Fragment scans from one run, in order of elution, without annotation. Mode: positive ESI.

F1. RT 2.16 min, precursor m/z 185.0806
mz = { 86.097, 95.092, 107.074, 125.058, 125.099, 126.101, 134.851, 139.037, 141.047, 141.078, 153.054, 166.059, 166.100, 167.072, 169.085, 171.054, 182.790, 185.080 };
I = { 0.123, 0.100, 0.205, 0.105, 0.164, 0.100, 0.155, 0.105, 0.100, 0.123, 0.255, 0.146, 0.118, 0.114, 0.304, 0.109, 0.114, 1.000 };

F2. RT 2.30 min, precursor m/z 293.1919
mz = { 99.045, 102.092, 103.096, 123.118, 124.124, 149.060, 162.039, 184.096, 193.136, 193.165, 195.084, 202.105, 203.107, 215.076, 275.097, 277.093, 282.082, 293.190 };
I = { 0.197, 0.601, 0.191, 0.324, 0.237, 0.324, 0.173, 0.185, 0.607, 0.306, 0.197, 1.000, 0.185, 0.202, 0.179, 0.197, 0.231, 0.937 };

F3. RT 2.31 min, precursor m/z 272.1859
mz = { 111.045, 123.083, 165.068, 168.974, 173.055, 175.047, 177.100, 181.047, 184.047, 208.049, 209.050, 211.065, 228.173, 237.143, 250.066, 253.130, 255.130, 272.185 };
I = { 0.220, 0.227, 0.187, 0.187, 0.160, 0.147, 0.160, 0.167, 0.253, 0.207, 0.187, 0.193, 0.207, 0.233, 0.180, 0.173, 0.207, 1.000 };

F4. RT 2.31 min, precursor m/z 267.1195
mz = { 95.085, 98.973, 99.046, 183.105, 191.108, 207.062, 209.113, 223.129, 227.136, 231.161, 235.065, 237.051, 237.094, 239.076, 244.025, 249.150, 267.120 };
I = { 0.178, 0.167, 0.133, 0.167, 0.117, 0.122, 0.078, 0.117, 0.139, 0.133, 0.156, 0.089, 0.056, 0.200, 0.083, 0.106, 1.000 };

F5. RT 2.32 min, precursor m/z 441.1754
mz = { 85.027, 97.031, 121.063, 123.028, 151.077, 181.048, 194.101, 215.131, 216.138, 242.159, 251.129, 259.089, 281.135, 283.078, 356.121, 375.125, 424.109, 441.173 };
I = { 0.192, 0.181, 0.154, 0.154, 0.176, 0.170, 0.209, 0.176, 0.143, 0.253, 0.291, 0.214, 0.132, 0.187, 0.137, 0.209, 0.170, 1.000 };

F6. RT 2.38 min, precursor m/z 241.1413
mz = { 86.097, 119.086, 136.096, 139.135, 141.052, 141.113, 145.029, 146.053, 151.072, 163.073, 177.126, 179.104, 180.065, 181.116, 203.101, 207.074, 207.136, 241.141 };
I = { 0.141, 0.099, 0.129, 0.091, 0.125, 0.095, 0.137, 0.087, 0.152, 0.122, 0.099, 0.145, 0.106, 0.087, 0.087, 0.122, 0.106, 1.000 };

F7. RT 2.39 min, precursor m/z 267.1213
mz = { 99.046, 123.046, 127.072, 135.044, 153.054, 162.014, 179.102, 181.081, 183.095, 206.988, 209.079, 225.014, 229.053, 248.051, 249.111, 249.154, 251.125, 267.123 };
I = { 0.129, 0.108, 0.112, 0.165, 0.169, 0.137, 0.153, 0.145, 0.133, 0.125, 0.133, 0.169, 0.112, 0.141, 0.189, 0.173, 0.112, 1.000 };

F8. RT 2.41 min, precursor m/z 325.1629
mz = { 83.955, 99.084, 123.048, 140.105, 142.045, 153.005, 153.099, 164.077, 199.029, 206.015, 244.124, 246.977, 270.159, 281.062, 282.108, 323.108, 323.149, 325.166 };
I = { 0.158, 0.224, 0.194, 0.158, 0.170, 0.194, 0.182, 0.255, 0.164, 0.182, 0.182, 0.188, 0.218, 0.188, 0.170, 0.364, 0.255, 1.000 };

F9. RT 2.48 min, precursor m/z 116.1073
mz = { 115.097, 116.033, 116.108, 116.146 };
I = { 0.114, 0.114, 1.000, 0.114 };

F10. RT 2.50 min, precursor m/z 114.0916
mz = { 113.070, 114.091, 114.142 };
I = { 0.165, 1.000, 0.200 };

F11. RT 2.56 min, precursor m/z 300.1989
mz = { 99.043, 102.090, 107.050, 115.040, 123.117, 145.049, 149.061, 159.063, 184.087, 193.136, 194.144, 195.021, 202.107, 206.149, 213.075, 216.122, 241.149, 300.199 };
I = { 0.244, 0.520, 0.132, 0.160, 0.392, 0.156, 0.244, 0.252, 0.256, 0.360, 0.144, 0.136, 0.932, 0.144, 0.148, 0.272, 0.148, 1.000 };

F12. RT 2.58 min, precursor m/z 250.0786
mz = { 85.027, 87.044, 93.070, 98.969, 107.050, 110.973, 133.047, 159.995, 163.075, 170.994, 172.038, 182.994, 193.063, 217.052, 232.109, 238.033, 241.016, 250.080 };
I = { 0.416, 0.416, 0.555, 0.583, 0.722, 0.403, 0.403, 0.583, 0.444, 0.431, 0.416, 0.431, 1.000, 0.416, 0.416, 0.458, 0.416, 0.958 };

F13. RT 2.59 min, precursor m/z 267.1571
mz = { 95.089, 102.089, 117.099, 154.123, 184.071, 185.056, 196.137, 211.102, 223.093, 231.103, 233.154, 249.100, 249.144, 249.184, 251.122, 251.166, 258.119, 267.155 };
I = { 0.179, 0.154, 0.247, 0.173, 0.204, 0.185, 0.179, 0.148, 0.173, 0.296, 0.198, 0.148, 0.241, 0.179, 0.235, 0.154, 0.167, 1.000 };

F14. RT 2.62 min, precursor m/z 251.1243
mz = { 84.055, 105.073, 131.085, 158.083, 173.097, 191.102, 193.123, 198.159, 198.928, 203.001, 203.118, 232.070, 233.057, 233.118, 234.078, 235.055, 249.153, 251.124 };
I = { 0.191, 0.148, 0.253, 0.198, 0.173, 0.167, 0.136, 0.247, 0.210, 0.154, 0.161, 0.167, 0.148, 0.167, 0.154, 0.210, 0.148, 1.000 };

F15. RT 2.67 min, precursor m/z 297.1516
mz = { 96.105, 102.091, 106.071, 122.102, 123.032, 155.073, 170.123, 175.147, 181.084, 187.096, 187.156, 218.145, 225.115, 238.119, 239.121, 258.084, 263.138, 295.139 };
I = { 1.000, 0.740, 0.718, 0.674, 0.631, 0.718, 0.674, 0.740, 0.696, 0.892, 0.696, 0.674, 0.740, 0.826, 0.718, 0.826, 0.761, 0.696 };

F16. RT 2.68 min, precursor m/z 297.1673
mz = { 119.108, 123.121, 130.046, 145.053, 186.060, 193.023, 237.106, 243.105, 250.119, 257.071, 257.218, 268.087, 279.155, 280.071, 280.148, 281.136, 283.142, 297.165 };
I = { 0.246, 0.307, 0.281, 0.263, 0.290, 0.272, 0.272, 0.237, 0.404, 0.246, 0.377, 0.307, 0.272, 0.263, 0.237, 0.395, 0.246, 1.000 };

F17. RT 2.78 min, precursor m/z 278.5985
mz = { 85.027, 98.063, 108.086, 111.044, 144.105, 152.028, 159.082, 165.093, 167.097, 169.058, 169.985, 172.090, 217.140, 225.097, 230.072, 239.057, 261.038, 268.097 };
I = { 0.460, 0.592, 0.368, 0.303, 0.513, 0.382, 0.434, 0.421, 0.355, 1.000, 0.316, 0.355, 0.408, 0.316, 0.303, 0.303, 0.408, 0.447 };

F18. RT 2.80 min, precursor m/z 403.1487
mz = { 111.079, 113.070, 123.114, 129.067, 168.113, 181.084, 205.078, 210.082, 217.084, 220.144, 226.123, 239.131, 257.143, 265.123, 269.094, 350.160, 368.142, 401.221 };
I = { 0.206, 1.000, 0.270, 0.587, 0.357, 0.294, 0.214, 0.214, 0.238, 0.310, 0.278, 0.214, 0.230, 0.294, 0.214, 0.206, 0.286, 0.214 };

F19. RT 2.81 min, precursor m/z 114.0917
mz = { 84.957, 114.091 };
I = { 0.123, 1.000 };

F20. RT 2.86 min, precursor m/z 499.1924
mz = { 123.043, 147.075, 181.046, 191.036, 223.057, 269.137, 269.167, 273.046, 279.121, 281.128, 283.155, 287.109, 343.162, 372.075, 390.168, 401.081, 497.237, 499.186 };
I = { 0.164, 0.181, 0.254, 0.153, 0.158, 0.164, 0.169, 0.158, 0.203, 0.158, 0.237, 0.203, 0.186, 0.164, 0.209, 0.192, 0.209, 1.000 };

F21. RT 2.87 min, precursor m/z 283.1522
mz = { 93.070, 107.047, 123.040, 137.064, 149.064, 162.059, 167.069, 177.068, 181.049, 181.068, 183.071, 201.133, 219.190, 265.143, 267.167, 268.194, 270.060, 283.150 };
I = { 0.150, 0.172, 0.728, 0.167, 0.178, 0.183, 0.272, 0.150, 0.156, 0.150, 0.194, 0.189, 0.306, 0.322, 0.283, 0.172, 0.172, 1.000 };

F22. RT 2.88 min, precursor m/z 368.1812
mz = { 109.101, 137.027, 139.049, 170.984, 191.185, 201.130, 218.129, 225.046, 236.139, 237.143, 267.158, 269.138, 328.128, 331.183, 340.092, 347.121, 349.105, 366.145 };
I = { 0.129, 0.109, 0.099, 0.129, 0.109, 0.116, 0.437, 0.103, 1.000, 0.189, 0.113, 0.099, 0.122, 0.096, 0.122, 0.106, 0.103, 0.132 };

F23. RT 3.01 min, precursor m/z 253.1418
mz = { 106.036, 115.042, 115.076, 121.066, 123.083, 139.110, 148.086, 149.091, 165.145, 167.111, 176.079, 177.113, 191.138, 195.099, 210.108, 214.093, 218.119, 236.184 };
I = { 0.738, 0.667, 0.572, 0.786, 1.000, 0.881, 0.572, 0.619, 0.738, 0.524, 0.643, 0.548, 0.690, 0.619, 0.524, 0.762, 0.643, 0.810 };

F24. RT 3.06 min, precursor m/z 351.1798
mz = { 109.066, 121.090, 145.056, 149.060, 177.082, 187.077, 188.144, 195.096, 197.048, 274.101, 293.138, 299.173, 310.094, 319.091, 327.055, 349.112, 349.189, 351.177 };
I = { 0.158, 0.180, 0.169, 0.169, 0.158, 0.158, 0.158, 0.279, 0.229, 0.219, 0.175, 0.169, 0.213, 0.175, 0.164, 0.279, 0.240, 1.000 };

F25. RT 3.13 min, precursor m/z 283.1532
mz = { 94.068, 99.044, 119.081, 125.093, 139.098, 165.093, 183.073, 183.098, 184.117, 185.069, 194.118, 195.076, 198.100, 205.035, 209.119, 223.049, 224.968, 263.121 };
I = { 0.378, 0.633, 0.400, 0.289, 0.300, 0.322, 0.578, 1.000, 0.489, 0.455, 0.322, 0.411, 0.400, 0.322, 0.311, 0.322, 0.300, 0.411 };

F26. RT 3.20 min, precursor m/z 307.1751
mz = { 89.045, 113.060, 114.064, 115.067, 125.093, 133.083, 151.072, 167.069, 176.081, 191.105, 201.172, 203.103, 205.101, 218.091, 229.046, 235.101, 243.135, 273.123 };
I = { 0.051, 1.000, 0.160, 0.049, 0.056, 0.056, 0.047, 0.051, 0.066, 0.047, 0.047, 0.104, 0.057, 0.056, 0.054, 0.059, 0.047, 0.061 };

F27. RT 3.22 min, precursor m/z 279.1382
mz = { 107.049, 122.069, 123.041, 159.074, 159.121, 160.126, 185.140, 188.059, 205.063, 229.050, 248.067, 248.233, 258.083, 261.131, 262.130, 265.071, 267.092, 279.139 };
I = { 0.509, 0.412, 0.368, 0.342, 0.316, 0.324, 0.333, 0.368, 0.377, 0.386, 0.316, 0.386, 0.474, 0.333, 0.324, 0.333, 0.974, 1.000 };

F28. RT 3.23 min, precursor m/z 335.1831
mz = { 161.060, 162.022, 167.068, 171.078, 183.102, 191.025, 203.118, 212.105, 231.103, 258.077, 267.067, 271.157, 275.120, 277.102, 296.125, 333.131, 333.174, 335.182 };
I = { 0.135, 0.111, 0.139, 0.143, 0.139, 0.179, 0.115, 0.115, 0.135, 0.151, 0.163, 0.131, 0.115, 0.135, 0.131, 0.127, 0.111, 1.000 };

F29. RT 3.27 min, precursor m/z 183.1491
mz = { 83.057, 105.036, 121.104, 123.043, 125.061, 138.096, 139.039, 155.071, 156.139, 156.181, 159.971, 160.968, 164.990, 165.094, 167.101, 170.063, 177.986, 183.146 };
I = { 0.210, 0.269, 0.269, 0.252, 0.219, 0.193, 0.361, 0.269, 0.513, 0.202, 0.193, 0.412, 0.269, 0.445, 0.252, 0.177, 0.252, 1.000 };

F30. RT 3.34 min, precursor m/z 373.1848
mz = { 123.050, 161.052, 165.088, 181.055, 211.134, 221.069, 263.121, 268.257, 285.085, 301.163, 315.093, 319.193, 330.216, 337.224, 344.037, 344.215, 352.242, 373.183 };
I = { 0.147, 0.099, 0.099, 0.110, 0.114, 0.099, 0.114, 0.103, 0.118, 0.114, 0.107, 0.103, 0.107, 0.136, 0.107, 0.136, 0.103, 1.000 };

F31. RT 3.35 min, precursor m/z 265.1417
mz = { 112.086, 113.062, 119.090, 121.074, 134.069, 169.122, 174.023, 179.157, 191.067, 193.084, 221.121, 223.085, 230.274, 232.140, 241.087, 248.151, 249.110, 265.141 };
I = { 0.205, 0.189, 0.288, 0.159, 0.220, 0.167, 0.167, 0.182, 0.250, 0.227, 0.212, 0.205, 0.205, 0.174, 0.205, 0.174, 0.258, 1.000 };

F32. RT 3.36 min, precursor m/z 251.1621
mz = { 97.029, 98.976, 127.114, 155.106, 158.079, 165.089, 191.144, 195.098, 203.118, 213.048, 218.071, 221.108, 225.109, 229.034, 233.118, 235.083, 235.132, 251.161 };
I = { 0.074, 0.054, 0.105, 0.059, 0.087, 0.105, 0.054, 0.092, 0.090, 0.064, 0.074, 0.067, 0.085, 0.069, 0.059, 0.069, 0.062, 1.000 };

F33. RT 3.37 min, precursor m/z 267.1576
mz = { 111.080, 130.974, 143.074, 147.116, 167.069, 172.098, 172.945, 181.012, 187.145, 203.143, 209.116, 209.182, 236.070, 247.170, 249.140, 249.162, 250.989, 267.155 };
I = { 0.217, 0.267, 0.317, 0.233, 0.250, 0.208, 0.217, 0.283, 0.250, 0.217, 0.250, 0.250, 0.267, 0.283, 0.292, 0.208, 0.250, 1.000 };

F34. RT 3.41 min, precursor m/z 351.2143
mz = { 105.070, 177.086, 184.073, 203.109, 207.056, 235.128, 236.096, 252.134, 271.091, 291.152, 293.133, 294.130, 332.220, 333.055, 333.208, 348.365, 349.136, 351.213 };
I = { 0.107, 0.119, 0.123, 0.123, 0.107, 0.119, 0.138, 0.115, 0.115, 0.149, 0.172, 0.115, 0.107, 0.126, 0.230, 0.134, 0.119, 1.000 };

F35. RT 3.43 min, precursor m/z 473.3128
mz = { 141.049, 151.038, 176.975, 184.078, 200.052, 203.143, 209.161, 211.165, 230.116, 247.146, 249.150, 315.163, 329.217, 333.128, 399.152, 455.306, 456.305, 473.310 };
I = { 0.096, 0.099, 0.096, 0.096, 0.102, 0.108, 0.099, 0.105, 0.150, 0.156, 0.096, 0.120, 0.225, 0.120, 0.105, 0.237, 0.108, 1.000 };

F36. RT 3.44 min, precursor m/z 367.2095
mz = { 101.061, 163.076, 165.123, 168.072, 171.072, 185.128, 209.075, 227.148, 247.118, 251.125, 251.187, 252.132, 272.082, 277.168, 335.188, 350.199, 365.193, 367.207 };
I = { 0.161, 0.156, 0.161, 0.171, 0.176, 0.196, 0.171, 0.166, 0.171, 0.332, 0.266, 0.186, 0.181, 0.161, 0.161, 0.231, 0.538, 1.000 };

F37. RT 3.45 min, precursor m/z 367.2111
mz = { 117.084, 156.089, 168.111, 177.131, 182.055, 212.075, 248.141, 251.118, 275.067, 309.168, 321.137, 331.201, 347.173, 348.190, 349.198, 351.285, 365.192, 367.207 };
I = { 0.122, 0.122, 0.081, 0.104, 0.096, 0.113, 0.096, 0.090, 0.179, 0.084, 0.090, 0.113, 0.093, 0.128, 0.173, 0.107, 0.149, 1.000 };

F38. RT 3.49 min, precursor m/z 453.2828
mz = { 123.074, 127.076, 139.035, 147.036, 181.092, 209.154, 249.144, 253.180, 257.099, 263.089, 266.126, 348.068, 348.102, 435.279, 451.187, 451.227, 451.265, 453.282 };
I = { 0.099, 0.132, 0.102, 0.122, 0.116, 0.139, 0.102, 0.142, 0.145, 0.135, 0.132, 0.106, 0.102, 0.129, 0.152, 0.389, 0.340, 1.000 };

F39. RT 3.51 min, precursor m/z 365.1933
mz = { 111.080, 133.051, 167.069, 223.073, 225.127, 231.133, 233.090, 254.186, 267.071, 269.158, 309.025, 331.212, 333.154, 347.103, 349.201, 350.163, 363.215, 365.191 };
I = { 0.196, 0.225, 0.232, 0.196, 0.384, 0.239, 0.246, 0.254, 0.210, 0.268, 0.203, 0.196, 0.196, 0.225, 0.210, 0.261, 0.246, 1.000 };

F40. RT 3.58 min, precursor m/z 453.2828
mz = { 136.029, 170.102, 181.127, 183.102, 205.084, 213.147, 225.147, 265.141, 267.135, 268.155, 293.134, 293.175, 367.664, 405.247, 433.254, 434.261, 451.261, 453.279 };
I = { 0.190, 0.146, 0.134, 0.142, 0.150, 0.138, 0.134, 0.174, 0.255, 0.247, 0.146, 0.150, 0.154, 0.158, 0.182, 0.202, 0.421, 1.000 };

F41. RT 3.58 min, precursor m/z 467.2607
mz = { 195.129, 221.088, 239.069, 239.109, 249.142, 261.106, 268.145, 291.156, 309.168, 322.138, 327.090, 337.205, 400.092, 449.235, 451.240, 465.246, 465.278, 467.262 };
I = { 0.181, 0.198, 0.186, 0.198, 0.288, 0.186, 0.203, 0.237, 0.203, 0.186, 0.186, 0.186, 0.226, 0.226, 0.209, 0.706, 0.345, 1.000 };

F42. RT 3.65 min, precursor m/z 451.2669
mz = { 141.056, 165.093, 181.124, 192.089, 199.147, 211.062, 265.141, 294.134, 309.119, 318.140, 363.145, 415.239, 429.246, 433.248, 449.212, 449.253, 449.384, 451.264 };
I = { 0.169, 0.155, 0.164, 0.203, 0.174, 0.169, 0.169, 0.159, 0.179, 0.193, 0.246, 0.169, 0.155, 0.319, 0.386, 0.386, 0.169, 1.000 };

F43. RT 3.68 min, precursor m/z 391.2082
mz = { 121.105, 184.052, 190.071, 193.156, 197.115, 279.118, 293.114, 316.161, 333.205, 341.663, 350.107, 356.177, 359.167, 372.222, 373.194, 374.242, 389.253, 391.208 };
I = { 0.171, 0.160, 0.193, 0.187, 0.177, 0.177, 0.177, 0.182, 0.155, 0.257, 0.193, 0.166, 0.385, 0.160, 0.262, 0.182, 0.551, 1.000 };

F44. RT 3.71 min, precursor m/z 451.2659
mz = { 83.048, 97.066, 137.099, 139.075, 181.058, 183.065, 265.139, 293.167, 309.183, 347.170, 385.056, 420.859, 433.224, 433.250, 434.259, 435.268, 449.251, 451.266 };
I = { 0.151, 0.156, 0.151, 0.226, 0.156, 0.181, 0.161, 0.201, 0.156, 0.176, 0.151, 0.176, 0.161, 0.216, 0.176, 0.186, 0.246, 1.000 };

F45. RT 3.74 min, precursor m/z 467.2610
mz = { 85.086, 111.080, 125.102, 171.104, 195.092, 218.154, 223.088, 261.132, 295.174, 297.110, 305.120, 323.177, 328.106, 364.190, 431.228, 465.210, 465.246, 467.260 };
I = { 0.271, 0.214, 0.233, 0.214, 0.233, 0.271, 0.214, 0.214, 0.214, 0.233, 0.220, 0.220, 0.214, 0.239, 0.233, 0.516, 1.000, 0.478 };

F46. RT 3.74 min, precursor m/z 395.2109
mz = { 93.070, 95.087, 99.036, 135.081, 135.113, 183.100, 195.113, 207.103, 221.079, 223.095, 227.063, 299.139, 301.093, 333.140, 335.175, 393.180, 393.229, 395.205 };
I = { 0.306, 0.322, 0.256, 0.281, 0.256, 0.298, 0.256, 0.256, 0.380, 1.000, 0.264, 0.256, 0.256, 0.256, 0.248, 0.504, 0.661, 0.545 };

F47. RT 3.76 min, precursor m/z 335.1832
mz = { 113.096, 135.081, 155.118, 167.059, 169.086, 179.048, 218.145, 227.124, 238.011, 245.074, 258.100, 265.073, 275.084, 313.744, 317.122, 318.163, 320.183, 335.186 };
I = { 0.167, 0.114, 0.124, 0.124, 0.119, 0.114, 0.114, 0.148, 0.124, 0.181, 0.124, 0.129, 0.119, 0.157, 0.157, 0.152, 0.167, 1.000 };

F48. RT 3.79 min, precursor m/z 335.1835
mz = { 151.038, 167.068, 183.105, 209.113, 214.102, 229.118, 242.146, 243.244, 249.059, 252.158, 255.028, 255.247, 279.158, 281.218, 289.087, 317.065, 333.212, 335.185 };
I = { 0.185, 0.214, 0.174, 0.163, 0.141, 0.157, 0.174, 0.152, 0.146, 0.141, 0.191, 0.152, 0.163, 0.152, 0.185, 0.157, 0.152, 1.000 };

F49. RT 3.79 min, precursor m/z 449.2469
mz = { 163.111, 168.116, 211.134, 241.112, 243.118, 245.128, 254.154, 280.120, 299.138, 335.181, 357.174, 393.215, 429.212, 431.225, 434.261, 447.204, 447.240, 449.251 };
I = { 0.180, 0.211, 0.175, 0.371, 0.175, 0.500, 0.180, 0.263, 0.283, 0.206, 0.180, 0.191, 0.242, 0.325, 0.175, 0.191, 0.186, 1.000 };

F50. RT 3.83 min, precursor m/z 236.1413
mz = { 96.021, 123.116, 126.097, 131.921, 134.995, 136.053, 138.053, 142.121, 142.147, 153.116, 167.072, 174.071, 175.078, 194.051, 201.071, 224.112, 227.109, 236.141 };
I = { 0.185, 0.226, 0.202, 0.194, 0.194, 0.226, 0.250, 0.194, 0.185, 0.202, 0.282, 0.347, 0.258, 0.194, 0.210, 0.323, 0.210, 1.000 };

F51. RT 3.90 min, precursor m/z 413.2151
mz = { 107.089, 113.058, 136.052, 168.075, 195.104, 201.153, 204.819, 205.124, 213.074, 227.118, 264.069, 297.110, 303.192, 372.234, 393.216, 399.193, 407.235, 413.216 };
I = { 0.286, 0.277, 0.268, 0.303, 0.295, 0.295, 0.277, 0.268, 0.277, 0.303, 0.268, 0.339, 0.268, 0.268, 0.286, 0.286, 0.312, 1.000 };

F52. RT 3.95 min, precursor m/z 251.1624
mz = { 95.083, 99.080, 105.071, 121.066, 123.147, 133.103, 138.130, 144.081, 151.112, 153.095, 157.084, 174.079, 192.136, 193.123, 221.079, 233.072, 233.161, 251.160 };
I = { 0.121, 0.116, 0.152, 0.143, 0.161, 0.147, 0.143, 0.112, 0.174, 0.161, 0.121, 0.116, 0.116, 0.130, 0.143, 0.152, 0.112, 1.000 };

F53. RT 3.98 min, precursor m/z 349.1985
mz = { 105.068, 109.066, 119.086, 123.085, 144.105, 149.098, 163.070, 165.055, 194.095, 221.105, 225.115, 241.198, 247.133, 258.144, 298.171, 347.182, 347.221, 349.196 };
I = { 0.208, 0.235, 0.168, 0.195, 0.181, 0.174, 0.208, 0.174, 0.282, 0.168, 0.174, 0.174, 0.168, 0.181, 0.208, 0.322, 0.242, 1.000 };

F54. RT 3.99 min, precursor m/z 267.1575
mz = { 99.044, 123.081, 147.101, 151.138, 153.096, 166.054, 172.079, 177.126, 203.067, 203.115, 204.135, 229.118, 231.151, 248.220, 249.153, 249.183, 251.188, 267.154 };
I = { 0.193, 0.193, 0.227, 0.153, 0.153, 0.176, 0.136, 0.125, 0.131, 0.210, 0.165, 0.170, 0.159, 0.136, 0.131, 0.159, 0.153, 1.000 };

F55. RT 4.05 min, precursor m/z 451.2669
mz = { 99.044, 111.074, 167.108, 175.079, 195.143, 209.078, 210.091, 309.171, 311.119, 319.115, 333.206, 335.186, 359.115, 405.156, 414.262, 433.232, 449.251, 451.268 };
I = { 0.138, 0.142, 0.207, 0.146, 0.138, 0.383, 0.149, 0.149, 0.146, 0.142, 0.165, 0.460, 0.153, 0.142, 0.249, 0.207, 0.433, 1.000 };

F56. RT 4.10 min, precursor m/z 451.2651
mz = { 161.100, 167.080, 178.979, 197.134, 223.141, 246.073, 250.107, 251.128, 261.103, 309.176, 333.213, 335.183, 341.229, 433.109, 433.249, 449.252, 449.295, 451.267 };
I = { 0.129, 0.161, 0.116, 0.133, 0.116, 0.120, 0.133, 0.281, 0.141, 0.209, 0.173, 0.325, 0.116, 0.116, 0.153, 0.281, 0.145, 1.000 };

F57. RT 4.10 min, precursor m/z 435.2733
mz = { 141.092, 159.064, 175.098, 213.111, 214.121, 227.127, 231.123, 232.133, 251.131, 252.125, 252.144, 303.043, 319.146, 383.213, 401.217, 402.217, 419.217, 433.255 };
I = { 0.243, 0.230, 0.316, 0.572, 0.230, 0.473, 0.243, 0.243, 0.270, 0.316, 0.250, 0.237, 0.289, 0.395, 1.000, 0.237, 0.230, 0.302 };

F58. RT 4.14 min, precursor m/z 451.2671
mz = { 95.050, 113.098, 153.089, 195.068, 195.101, 221.084, 228.125, 251.125, 267.165, 293.116, 310.192, 335.197, 342.105, 349.135, 376.186, 433.251, 449.258, 451.269 };
I = { 0.128, 0.109, 0.128, 0.105, 0.105, 0.109, 0.131, 0.160, 0.112, 0.134, 0.115, 0.131, 0.112, 0.118, 0.105, 0.182, 0.467, 1.000 };

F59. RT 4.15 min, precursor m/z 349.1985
mz = { 93.072, 121.092, 126.095, 139.124, 155.106, 173.119, 174.120, 175.168, 179.109, 184.079, 213.151, 229.106, 259.028, 259.206, 267.116, 296.238, 347.215, 349.194 };
I = { 0.281, 0.316, 0.298, 0.368, 0.447, 0.737, 0.281, 0.333, 0.281, 0.377, 0.351, 0.281, 0.307, 0.281, 0.263, 0.281, 0.290, 1.000 };

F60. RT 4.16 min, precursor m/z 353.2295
mz = { 85.068, 109.099, 117.091, 123.118, 161.110, 177.060, 183.102, 213.130, 238.183, 245.087, 251.125, 263.086, 335.135, 335.192, 351.161, 351.215, 351.278, 353.227 };
I = { 0.193, 0.127, 0.157, 0.157, 0.188, 0.132, 0.162, 0.152, 0.142, 0.127, 0.117, 0.132, 0.147, 0.127, 0.147, 0.320, 0.132, 1.000 };

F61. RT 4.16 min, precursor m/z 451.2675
mz = { 179.085, 223.132, 243.136, 246.141, 249.112, 287.167, 293.141, 293.185, 305.107, 320.244, 335.185, 433.266, 434.276, 443.196, 445.173, 449.211, 449.248, 451.265 };
I = { 0.117, 0.100, 0.100, 0.144, 0.110, 0.104, 0.107, 0.100, 0.117, 0.104, 0.187, 0.164, 0.171, 0.151, 0.104, 0.154, 0.405, 1.000 };

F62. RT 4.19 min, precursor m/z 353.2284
mz = { 98.081, 99.080, 125.095, 149.095, 151.102, 163.078, 169.117, 227.077, 251.059, 251.109, 264.160, 308.172, 317.232, 335.139, 335.216, 344.105, 351.225, 353.229 };
I = { 0.214, 0.239, 0.222, 0.273, 0.214, 0.265, 0.205, 0.256, 0.325, 0.222, 0.273, 0.205, 0.239, 0.308, 0.248, 0.231, 0.205, 1.000 };

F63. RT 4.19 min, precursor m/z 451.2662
mz = { 151.109, 167.005, 174.955, 179.064, 227.095, 235.135, 236.117, 237.069, 239.051, 245.134, 251.087, 268.241, 433.261, 434.248, 441.229, 449.248, 449.286, 451.267 };
I = { 0.168, 0.168, 0.178, 0.211, 0.270, 0.189, 0.184, 0.200, 0.173, 0.189, 0.178, 0.195, 0.189, 0.173, 0.222, 1.000, 0.270, 0.903 };

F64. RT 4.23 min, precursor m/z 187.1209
mz = { 107.083, 125.113, 127.112, 140.986, 145.109, 152.951, 168.111, 169.097, 187.120 };
I = { 0.115, 0.064, 0.119, 0.111, 0.098, 0.111, 0.115, 0.123, 1.000 };

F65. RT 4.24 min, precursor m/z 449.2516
mz = { 120.081, 137.057, 139.082, 171.100, 176.976, 203.110, 207.097, 227.132, 245.133, 290.230, 310.132, 333.166, 389.241, 414.230, 430.251, 447.210, 447.244, 449.252 };
I = { 0.215, 0.172, 0.172, 0.204, 0.220, 0.204, 0.199, 0.220, 0.220, 0.172, 0.194, 0.220, 0.194, 0.199, 0.210, 0.312, 0.172, 1.000 };

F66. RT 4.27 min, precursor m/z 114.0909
mz = { 108.748, 114.093 };
I = { 0.191, 1.000 };

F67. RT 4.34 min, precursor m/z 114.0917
mz = { 96.083, 114.091 };
I = { 0.345, 1.000 };

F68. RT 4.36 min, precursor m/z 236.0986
mz = { 81.065, 97.101, 116.985, 121.100, 126.097, 138.057, 143.100, 168.033, 179.074, 191.105, 197.044, 210.044, 214.918, 217.093, 217.116, 227.046, 227.109, 236.098 };
I = { 0.177, 0.161, 0.208, 0.231, 0.238, 0.223, 0.200, 0.285, 0.161, 0.177, 0.138, 0.261, 0.277, 0.192, 0.192, 0.185, 0.285, 1.000 };

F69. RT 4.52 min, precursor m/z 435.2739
mz = { 93.076, 189.112, 207.097, 236.108, 247.090, 261.168, 265.116, 292.191, 297.131, 309.159, 346.188, 371.206, 399.238, 403.159, 417.231, 433.225, 433.261, 435.273 };
I = { 0.090, 0.073, 0.092, 0.087, 0.076, 0.098, 0.078, 0.078, 0.084, 0.078, 0.106, 0.090, 0.081, 0.084, 0.076, 0.146, 0.328, 1.000 };

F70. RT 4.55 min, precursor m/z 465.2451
mz = { 95.071, 115.040, 147.121, 166.103, 173.094, 225.121, 249.008, 260.138, 271.174, 289.148, 295.170, 305.134, 319.175, 349.154, 429.248, 432.226, 463.271, 465.247 };
I = { 0.227, 0.208, 0.208, 0.201, 0.214, 0.221, 0.214, 0.208, 0.221, 0.221, 0.208, 0.286, 0.214, 0.208, 0.234, 0.208, 0.370, 1.000 };

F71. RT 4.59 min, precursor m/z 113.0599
mz = { 113.026, 113.060 };
I = { 0.143, 1.000 };

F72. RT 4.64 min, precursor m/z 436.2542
mz = { 81.067, 86.086, 93.062, 113.059, 113.085, 157.085, 163.078, 169.091, 177.052, 182.131, 183.108, 189.109, 216.082, 247.107, 251.121, 276.082, 323.179, 389.162 };
I = { 0.121, 0.113, 0.125, 1.000, 0.129, 0.145, 0.125, 0.153, 0.141, 0.129, 0.113, 0.121, 0.177, 0.137, 0.230, 0.153, 0.121, 0.121 };

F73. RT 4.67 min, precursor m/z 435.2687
mz = { 121.070, 177.061, 184.875, 208.133, 225.105, 228.224, 229.040, 235.123, 241.146, 253.200, 256.174, 264.102, 323.141, 337.681, 382.217, 433.215, 433.254, 435.270 };
I = { 0.086, 0.075, 0.080, 0.088, 0.115, 0.075, 0.107, 0.075, 0.096, 0.083, 0.088, 0.091, 0.083, 0.094, 0.080, 0.118, 0.131, 1.000 };

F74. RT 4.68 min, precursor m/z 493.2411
mz = { 139.041, 154.925, 159.082, 165.132, 182.112, 210.120, 226.120, 232.095, 249.112, 250.116, 265.106, 276.172, 294.145, 352.138, 465.760, 490.232, 491.265, 493.243 };
I = { 0.115, 0.134, 0.126, 0.115, 0.126, 0.119, 0.115, 0.154, 0.336, 0.202, 0.182, 0.170, 0.138, 0.134, 0.119, 0.150, 0.198, 1.000 };

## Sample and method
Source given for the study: Homo sapiens
Acquired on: maXis
Time: Week 8
Method: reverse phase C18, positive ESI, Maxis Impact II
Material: shirt swab
Dataset: Lululemon clothes study
